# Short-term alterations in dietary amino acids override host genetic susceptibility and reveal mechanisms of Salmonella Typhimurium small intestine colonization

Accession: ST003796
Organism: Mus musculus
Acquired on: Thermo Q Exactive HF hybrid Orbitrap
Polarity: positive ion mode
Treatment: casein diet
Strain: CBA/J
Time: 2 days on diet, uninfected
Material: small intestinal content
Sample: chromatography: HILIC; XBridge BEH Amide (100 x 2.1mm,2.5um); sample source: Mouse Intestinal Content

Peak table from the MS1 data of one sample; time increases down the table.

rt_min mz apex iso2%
7.62 231.098 4.4e5 -
7.63 453.282 1.7e6 -
7.63 370.208 4.0e5 -
7.65 454.285 3.6e5 -
7.66 545.256 3.4e5 -
7.66 118.086 9.1e5 -
7.66 370.197 5.8e5 -
7.68 375.186 8.0e5 -
7.69 373.281 1.4e6 2
7.69 206.102 1.7e6 -
7.70 245.113 6.0e5 -
7.70 345.177 3.5e5 -
7.71 304.150 5.0e5 -
7.71 258.110 4.6e5 -
7.71 477.219 9.9e5 -
7.71 487.233 4.8e5 -
7.72 227.103 9.1e5 -
7.72 173.092 8.3e5 -
7.72 431.214 2.8e6 3
7.73 363.187 9.5e5 -
7.73 334.161 9.2e5 -
7.75 147.076 2.8e6 -
7.75 166.053 1.2e6 -
7.75 252.144 6.2e5 -
7.76 130.050 2.5e6 -
7.76 366.213 3.6e5 -
7.77 715.377 3.0e5 -
7.77 166.053 2.3e6 -
7.77 541.345 3.7e5 -
7.78 188.035 5.3e5 -
7.79 361.198 1.8e6 2
7.79 412.180 3.5e5 -
7.79 102.055 6.3e5 -
7.79 367.161 4.9e5 -
7.79 390.198 3.9e5 -
7.79 405.198 3.5e5 -
7.80 166.053 3.0e6 -
7.80 206.102 2.7e6 -
7.80 614.387 1.2e6 -
7.80 624.260 3.4e5 -
